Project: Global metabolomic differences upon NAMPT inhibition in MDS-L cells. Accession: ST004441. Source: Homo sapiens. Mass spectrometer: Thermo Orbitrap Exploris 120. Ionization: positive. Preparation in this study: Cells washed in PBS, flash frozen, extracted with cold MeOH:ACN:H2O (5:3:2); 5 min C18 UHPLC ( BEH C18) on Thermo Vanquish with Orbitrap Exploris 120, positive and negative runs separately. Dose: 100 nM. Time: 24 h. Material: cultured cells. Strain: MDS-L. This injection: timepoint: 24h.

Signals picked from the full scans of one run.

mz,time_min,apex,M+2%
253.886,0.81,3.9e4,-
414.803,0.81,3.5e4,-
80.028,0.81,3.1e4,-
206.820,0.81,2.9e4,-
131.930,0.82,1.4e5,-
268.821,0.82,8.1e4,-
199.180,0.82,6.8e4,-
352.803,0.82,5.6e4,-
159.113,0.82,4.0e4,-
332.818,0.82,3.4e4,-
229.907,0.83,1.8e5,-
133.930,0.83,3.4e4,-
173.916,0.83,3.4e4,-
170.961,0.83,5.8e4,-
90.008,0.84,4.0e4,-
133.927,0.84,4.8e4,-
134.039,0.85,3.9e4,-
149.940,0.85,1.3e5,-
110.522,0.85,3.6e4,-
129.055,0.85,4.8e4,-
275.935,0.85,3.5e4,-
176.952,0.86,5.3e4,-
151.937,0.87,4.4e4,-
178.949,0.87,3.4e4,-
177.952,0.87,3.2e4,-
90.008,0.87,7.5e4,-
127.979,0.87,6.0e4,-
231.904,0.87,5.4e4,-
176.954,0.87,4.0e4,-
168.983,0.88,4.2e4,-
97.515,0.88,1.6e5,-
330.073,0.88,1.6e5,-
175.955,0.88,9.8e4,-
148.043,0.89,1.1e5,-
307.083,0.89,3.0e5,-
182.029,0.89,9.8e4,-
166.053,0.89,9.2e4,-
428.037,0.89,7.3e4,-
198.037,0.89,4.4e4,-
117.006,0.89,3.6e4,-
119.001,0.89,3.5e4,-
218.984,0.89,6.8e4,-
177.958,0.89,6.8e4,-
176.055,0.89,6.7e4,-
215.016,0.89,3.9e4,-
236.957,0.90,1.9e5,-
291.907,0.90,1.2e5,-
106.520,0.90,5.7e4,-
195.930,0.90,3.2e4,-
239.935,0.90,3.1e4,-
193.930,0.90,3.8e5,-
108.001,0.90,3.7e4,-
145.990,0.90,3.2e4,-
349.118,0.91,3.5e4,-
171.959,0.91,3.3e4,-
234.957,0.91,2.0e5,-
195.968,0.91,1.2e5,-
213.941,0.91,6.9e4,-
183.988,0.91,2.9e4,-
165.055,0.92,7.7e4,-
145.097,0.92,4.1e4,-
136.076,0.92,2.9e4,-
182.081,0.92,3.9e5,-
118.086,0.92,3.3e5,-
237.955,0.92,6.4e4,-
133.515,0.92,3.2e4,-
168.065,0.92,3.1e4,-
211.941,0.93,2.0e5,-
110.522,0.93,1.0e5,-
448.291,0.93,8.0e4,-
238.952,0.93,7.9e4,-
126.987,0.93,7.5e4,-
101.012,0.93,5.2e4,-
117.982,0.93,4.6e4,-
102.553,0.93,3.2e4,-
109.022,0.94,5.6e4,-
136.062,0.94,8.2e4,-
466.818,0.94,8.0e4,-
174.944,0.94,6.9e4,-
186.009,0.94,6.8e4,-
256.904,0.94,6.5e4,-
255.411,0.94,4.8e4,-
264.416,0.94,4.7e4,-
271.899,0.94,4.7e4,-
261.491,0.94,4.1e4,-
257.408,0.94,3.6e4,-
194.938,0.94,3.4e4,-
301.888,0.94,3.3e4,-
253.402,0.94,3.0e4,-
142.966,0.94,1.9e5,-
201.927,0.94,1.8e5,-
173.977,0.94,7.6e4,-
484.828,0.94,5.9e4,-
184.947,0.94,5.0e4,-
499.828,0.94,4.5e4,-
526.839,0.94,4.3e4,-
449.791,0.94,4.1e4,-
258.403,0.94,4.0e4,-
200.930,0.94,3.4e4,-
256.938,0.94,3.3e4,-
485.812,0.95,4.0e5,-
467.801,0.95,3.8e5,-
224.948,0.95,2.0e5,-
170.982,0.95,1.7e5,-
214.004,0.95,1.4e5,-
508.828,0.95,1.2e5,-
101.012,0.95,5.3e4,-
527.834,0.95,4.6e4,-
169.977,0.95,4.5e4,-
189.992,0.95,2.9e4,-
257.902,0.95,3.4e5,-
137.988,0.95,1.9e5,-
90.009,0.95,1.9e5,-
144.982,0.95,1.5e5,-
355.855,0.95,9.8e4,-
140.996,0.95,8.1e4,-
162.993,0.95,7.8e4,-
483.817,0.95,7.4e4,-
238.431,0.95,6.4e4,-
490.817,0.95,6.3e4,-
465.806,0.95,6.2e4,-
327.860,0.95,5.0e4,-
131.950,0.95,3.9e4,-
228.899,0.95,3.6e4,-
289.905,0.95,3.1e4,-
593.158,0.95,3.1e4,-
190.988,0.96,3.5e5,-
126.972,0.96,3.0e5,-
238.928,0.96,2.0e5,-
110.522,0.96,1.2e5,-
260.391,0.96,1.2e5,-
203.975,0.96,3.3e4,-
179.991,0.96,3.3e4,-
345.826,0.96,3.0e4,-
483.797,0.96,3.0e4,-
322.077,0.96,8.2e4,-
274.388,0.96,4.2e4,-
290.872,0.96,3.2e4,-
252.944,0.97,4.9e4,-
344.059,0.97,4.2e4,-
88.503,0.97,3.3e4,-
87.100,0.97,3.0e4,-
142.991,0.97,3.2e4,-
168.013,0.98,7.3e4,-
144.957,0.98,7.6e4,-
162.967,0.98,6.3e4,-
101.012,0.98,7.2e4,-
327.080,0.99,3.5e4,-
86.506,0.99,2.9e4,-
91.006,0.99,2.5e5,-
183.988,0.99,3.6e4,-
185.983,1.00,1.5e5,-
305.098,1.00,6.9e4,-
101.010,1.01,5.0e4,-
104.071,1.01,3.9e4,-
120.027,1.01,3.7e4,-
369.352,1.03,3.9e4,-
102.092,1.03,5.1e4,-
109.023,1.04,8.5e4,-
194.118,1.04,7.9e4,-
344.215,1.04,7.2e4,-
271.227,1.04,5.0e4,-
162.058,1.04,3.7e4,-
100.513,1.05,6.3e4,-
289.966,1.05,3.6e4,-
112.518,1.06,3.5e4,-
112.520,1.06,6.7e4,-
218.139,1.06,5.0e4,-
168.066,1.06,3.2e4,-
181.026,1.07,5.7e4,-
116.962,1.07,7.2e4,-
362.226,1.07,4.1e4,-
235.960,1.07,2.9e4,-
91.028,1.08,1.3e5,-
73.532,1.08,1.4e5,-
203.008,1.08,5.0e4,-
153.998,1.09,5.8e4,-
232.980,1.09,5.0e4,-
183.988,1.10,4.6e4,-
101.012,1.10,6.4e4,-
94.546,1.10,3.4e4,-
173.078,1.11,4.2e4,-
114.027,1.12,3.6e4,-
110.522,1.13,1.5e5,-
165.983,1.13,3.9e4,-
160.076,1.13,2.9e4,-
170.096,1.14,1.8e5,-
120.028,1.14,3.1e4,-
151.075,1.14,2.9e4,-
131.904,1.14,1.2e5,-
112.520,1.14,6.9e4,-
104.542,1.14,6.5e4,-
109.023,1.15,9.8e4,-
143.040,1.15,9.1e4,-
148.019,1.15,6.0e4,-
128.904,1.16,1.1e5,-
519.139,1.16,3.0e4,-
82.022,1.16,4.4e4,-
269.138,1.16,8.2e4,-
119.030,1.16,4.6e4,-
95.044,1.16,3.3e4,-
101.011,1.17,6.9e4,-
107.020,1.17,6.0e4,-
109.023,1.18,1.2e5,-
146.081,1.18,4.2e4,-
145.035,1.20,9.4e4,-
112.520,1.20,5.4e4,-
301.474,1.21,4.3e4,-
186.076,1.21,3.7e4,-
445.120,1.22,6.0e4,-
112.520,1.22,4.9e4,-
405.239,1.23,9.6e4,-
117.530,1.24,3.0e4,-
110.522,1.24,1.3e5,-
167.013,1.24,1.1e5,-
120.024,1.24,7.2e4,-
213.076,1.24,5.1e4,-
172.996,1.24,3.6e4,-
121.065,1.25,4.1e5,-
87.004,1.25,4.0e5,-
101.012,1.25,7.6e4,-
83.038,1.25,7.4e4,-
181.996,1.25,3.1e4,-
112.528,1.26,1.9e5,-
120.526,1.26,5.8e4,-
109.023,1.29,9.8e4,-
135.907,1.29,4.8e4,-
178.086,1.29,4.3e4,-
112.021,1.29,3.1e4,-
101.012,1.29,7.1e4,-
112.520,1.29,7.0e4,-
88.004,1.29,4.9e4,-
163.965,1.29,3.9e4,-
303.884,1.30,4.7e5,-
156.966,1.30,4.4e5,-
200.972,1.30,3.5e5,-
275.889,1.30,3.3e5,-
231.916,1.30,3.0e5,-
292.376,1.30,2.9e5,-
236.939,1.30,2.6e5,-
266.884,1.30,2.1e5,-
255.376,1.30,1.9e5,-
210.933,1.30,1.7e5,-
159.962,1.30,1.6e5,-
184.961,1.30,1.4e5,-
273.891,1.30,1.3e5,-
96.961,1.30,1.2e5,-
259.402,1.30,1.0e5,-
317.900,1.30,1.0e5,-
252.886,1.30,9.6e4,-
217.003,1.30,9.3e4,-
128.951,1.30,8.6e4,-
238.431,1.30,8.6e4,-
291.378,1.30,7.7e4,-
293.855,1.30,7.4e4,-
177.477,1.30,7.4e4,-
270.887,1.30,7.3e4,-
189.959,1.30,7.0e4,-
174.977,1.30,7.0e4,-
78.999,1.30,6.9e4,-
163.940,1.30,6.8e4,-
261.891,1.30,6.8e4,-
230.918,1.30,6.8e4,-
226.954,1.30,6.7e4,-
182.962,1.30,6.7e4,-
169.998,1.30,6.6e4,-
301.888,1.30,6.4e4,-
208.944,1.30,6.3e4,-
258.887,1.30,6.2e4,-
175.977,1.30,6.1e4,-
270.910,1.30,6.1e4,-
276.897,1.30,6.0e4,-
128.971,1.30,5.9e4,-
254.378,1.30,5.8e4,-
283.370,1.30,5.6e4,-
201.008,1.30,5.5e4,-
265.886,1.30,5.1e4,-
304.892,1.30,5.0e4,-
264.381,1.30,4.9e4,-
278.872,1.30,4.8e4,-
189.008,1.30,4.7e4,-
285.400,1.30,4.6e4,-
146.982,1.30,4.6e4,-
170.469,1.30,4.4e4,-
181.988,1.30,4.3e4,-
246.370,1.30,4.2e4,-
187.957,1.30,4.2e4,-
282.910,1.30,4.1e4,-
292.876,1.30,4.1e4,-
166.943,1.30,4.0e4,-
197.993,1.30,4.0e4,-
259.894,1.30,3.9e4,-
290.379,1.30,3.9e4,-
257.408,1.30,3.8e4,-
145.929,1.30,3.7e4,-
155.003,1.30,3.5e4,-
280.868,1.30,3.4e4,-
177.972,1.30,3.4e4,-
181.951,1.30,3.1e4,-
546.784,1.30,3.1e4,-
306.892,1.30,3.0e4,-
570.713,1.30,3.0e4,-
107.518,1.30,2.9e4,-
204.967,1.30,1.9e5,-
254.949,1.30,1.1e5,-
84.081,1.30,9.6e4,-
154.967,1.30,9.0e4,-
111.969,1.30,7.1e4,-
299.889,1.30,7.0e4,-
83.086,1.30,5.8e4,-
117.935,1.30,5.4e4,-
345.894,1.30,4.3e4,-
228.943,1.30,4.3e4,-
98.016,1.30,3.9e4,-
135.945,1.30,3.8e4,-
371.101,1.30,3.6e4,-
83.039,1.30,3.3e4,-
185.989,1.30,3.3e4,-
125.964,1.30,3.3e4,-
241.884,1.30,2.9e4,-
101.509,1.30,2.0e5,-
88.023,1.30,9.9e4,-
161.970,1.30,8.0e4,-
79.997,1.30,4.4e4,-
114.526,1.30,4.4e4,-
153.959,1.30,4.3e4,-
154.475,1.30,3.8e4,-
155.975,1.30,3.6e4,-
272.894,1.30,3.2e4,-
195.993,1.31,1.4e5,-
113.528,1.31,9.6e4,-
167.999,1.31,8.3e4,-
143.959,1.31,7.8e4,-
140.962,1.31,5.3e4,-
184.485,1.31,4.7e4,-
201.973,1.31,3.8e4,-
170.488,1.31,3.4e4,-
145.954,1.31,3.4e4,-
330.163,1.31,9.1e4,-
133.050,1.31,3.4e4,-
128.107,1.31,3.0e4,-
135.081,1.33,4.4e4,-
143.997,1.34,8.7e4,-
130.008,1.34,7.9e4,-
90.055,1.34,7.6e4,-
298.082,1.34,3.1e4,-
223.064,1.35,1.1e5,-
87.081,1.35,3.5e5,-
101.096,1.35,1.7e5,-
105.520,1.35,7.9e4,-
101.012,1.35,7.4e4,-
163.060,1.35,4.1e4,-
112.520,1.36,6.3e4,-
86.506,1.36,3.3e4,-
69.070,1.37,4.6e4,-
71.029,1.37,6.6e4,-
207.985,1.38,4.4e4,-
70.013,1.38,4.2e5,-
162.998,1.38,7.7e4,-
101.012,1.38,5.4e4,-
132.004,1.38,3.9e4,-
291.907,1.38,3.0e4,-
150.014,1.39,7.1e4,-
106.086,1.39,5.2e4,-
73.065,1.39,4.1e4,-
217.034,1.39,3.1e4,-
125.986,1.39,2.1e5,-
176.013,1.39,8.9e4,-
87.044,1.39,4.1e4,-
86.006,1.39,2.9e4,-
101.012,1.40,6.5e4,-
111.044,1.41,3.6e4,-
158.003,1.42,3.7e5,-
143.034,1.42,1.2e5,-
139.982,1.42,5.9e4,-
183.988,1.42,5.6e4,-
92.522,1.42,4.8e4,-
83.039,1.42,4.1e4,-
119.029,1.42,3.1e4,-
112.520,1.43,6.0e4,-
99.014,1.43,4.5e5,-
110.542,1.43,1.1e5,-
151.035,1.43,7.9e4,-
97.515,1.44,4.3e5,-
142.959,1.44,2.9e4,-
120.081,1.44,1.4e5,-
172.996,1.44,2.9e4,-
297.082,1.45,1.3e5,-
163.133,1.45,2.9e4,-
255.232,1.46,6.0e4,-
128.019,1.46,4.2e4,-
101.012,1.46,8.1e4,-
100.040,1.46,4.8e4,-
94.546,1.47,3.2e4,-
102.553,1.47,4.1e4,-
283.263,1.48,5.6e4,-
85.029,1.48,3.5e4,-
159.969,1.48,4.5e5,-
77.999,1.48,2.6e5,-
101.060,1.48,4.9e4,-
